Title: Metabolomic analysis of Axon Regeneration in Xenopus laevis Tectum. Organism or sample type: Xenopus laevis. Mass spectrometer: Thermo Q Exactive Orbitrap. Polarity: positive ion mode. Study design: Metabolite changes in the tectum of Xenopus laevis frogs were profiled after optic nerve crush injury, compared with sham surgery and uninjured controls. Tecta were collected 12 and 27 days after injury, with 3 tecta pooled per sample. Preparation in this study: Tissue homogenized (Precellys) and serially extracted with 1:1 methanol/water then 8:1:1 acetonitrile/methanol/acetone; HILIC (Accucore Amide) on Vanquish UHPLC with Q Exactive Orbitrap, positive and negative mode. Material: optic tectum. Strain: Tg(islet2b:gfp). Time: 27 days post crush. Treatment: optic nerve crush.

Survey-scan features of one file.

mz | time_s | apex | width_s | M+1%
82.053 | 117 | 7.9e4 | 6 | -
430.263 | 117 | 7.8e4 | 4 | -
312.361 | 117 | 7.8e4 | 4 | -
526.393 | 117 | 7.6e4 | 6 | -
544.331 | 117 | 7.6e4 | 8 | -
480.289 | 117 | 7.5e4 | 4 | -
394.351 | 117 | 7.5e4 | 4 | -
560.414 | 117 | 7.5e4 | 4 | -
389.250 | 117 | 7.3e4 | 4 | -
477.229 | 117 | 7.3e4 | 5 | -
600.466 | 117 | 7.2e4 | 4 | -
542.425 | 117 | 7.2e4 | 4 | -
518.316 | 117 | 7.1e4 | 5 | -
512.414 | 117 | 7.0e4 | 4 | -
277.113 | 123 | 7.1e5 | 3 | -
664.461 | 123 | 6.9e5 | 8 | -
553.312 | 123 | 6.9e5 | 3 | -
318.278 | 123 | 6.6e5 | 3 | -
208.117 | 123 | 6.3e5 | 3 | -
337.145 | 123 | 6.3e5 | 3 | 20
587.273 | 123 | 6.2e5 | 3 | -
698.422 | 123 | 6.0e5 | 3 | 42
328.232 | 123 | 5.8e5 | 7 | 16
641.364 | 123 | 5.6e5 | 3 | -
301.328 | 123 | 5.6e5 | 6 | -
560.326 | 123 | 5.6e5 | 3 | 25
180.058 | 123 | 5.6e5 | 3 | -
312.288 | 123 | 5.4e5 | 3 | -
631.299 | 123 | 5.4e5 | 3 | 44
144.982 | 123 | 5.0e5 | 3 | -
657.365 | 123 | 5.0e5 | 7 | 37
320.288 | 123 | 4.9e5 | 3 | -
198.097 | 123 | 4.8e5 | 3 | -
713.333 | 123 | 4.6e5 | 3 | -
543.247 | 123 | 4.6e5 | 3 | -
296.294 | 123 | 4.5e5 | 3 | 31
444.330 | 123 | 4.4e5 | 6 | 28
348.325 | 123 | 4.4e5 | 3 | -
509.286 | 123 | 4.3e5 | 3 | -
87.092 | 123 | 4.2e5 | 3 | -
708.487 | 123 | 4.2e5 | 8 | 43
742.447 | 123 | 4.1e5 | 4 | 38
212.149 | 123 | 4.0e5 | 3 | -
95.061 | 123 | 4.0e5 | 4 | -
478.291 | 123 | 3.9e5 | 3 | 30
372.258 | 123 | 3.9e5 | 3 | -
685.390 | 123 | 3.9e5 | 3 | -
146.018 | 123 | 3.9e5 | 3 | -
719.351 | 123 | 3.8e5 | 6 | -
669.307 | 123 | 3.7e5 | 7 | -
256.263 | 123 | 3.7e5 | 7 | -
697.359 | 123 | 3.5e5 | 3 | -
233.078 | 123 | 3.5e5 | 3 | -
215.125 | 123 | 3.5e5 | 6 | -
609.307 | 123 | 3.4e5 | 3 | -
331.208 | 123 | 3.4e5 | 3 | -
565.281 | 123 | 3.3e5 | 3 | -
653.333 | 123 | 3.3e5 | 3 | 28
195.122 | 123 | 3.3e5 | 6 | -
371.091 | 123 | 3.2e5 | 3 | -
533.386 | 123 | 3.2e5 | 8 | 19
240.180 | 123 | 3.1e5 | 7 | -
239.148 | 123 | 3.1e5 | 7 | -
121.016 | 123 | 3.1e5 | 4 | -
393.284 | 123 | 3.1e5 | 3 | -
625.281 | 123 | 3.1e5 | 6 | -
308.242 | 123 | 3.0e5 | 8 | -
516.300 | 123 | 2.9e5 | 3 | 29
416.284 | 123 | 2.9e5 | 3 | -
521.255 | 123 | 2.7e5 | 3 | -
320.294 | 123 | 2.7e5 | 6 | -
702.497 | 123 | 2.7e5 | 3 | 40
234.204 | 123 | 2.7e5 | 3 | -
299.305 | 123 | 2.6e5 | 3 | -
658.472 | 123 | 2.6e5 | 6 | 30
581.255 | 123 | 2.6e5 | 7 | -
752.513 | 123 | 2.5e5 | 4 | 35
127.123 | 123 | 2.5e5 | 3 | -
460.310 | 123 | 2.4e5 | 3 | -
786.474 | 123 | 2.4e5 | 7 | 38
614.445 | 123 | 2.4e5 | 3 | -
615.325 | 123 | 2.4e5 | 3 | -
387.086 | 123 | 2.3e5 | 7 | -
67.597 | 123 | 2.3e5 | 5 | -
741.385 | 123 | 2.2e5 | 3 | -
298.185 | 123 | 2.2e5 | 3 | -
504.336 | 123 | 2.2e5 | 4 | -
482.403 | 123 | 2.2e5 | 4 | -
465.260 | 123 | 2.1e5 | 3 | -
790.549 | 123 | 2.1e5 | 3 | 56
271.273 | 123 | 2.1e5 | 3 | -
177.088 | 123 | 2.1e5 | 4 | -
71.082 | 123 | 2.1e5 | 3 | -
472.362 | 123 | 2.0e5 | 7 | -
91.054 | 123 | 2.0e5 | 3 | -
405.052 | 123 | 2.0e5 | 7 | -
268.211 | 123 | 1.9e5 | 6 | -
548.362 | 123 | 1.8e5 | 7 | -
516.388 | 123 | 1.8e5 | 3 | -
592.388 | 123 | 1.8e5 | 4 | -
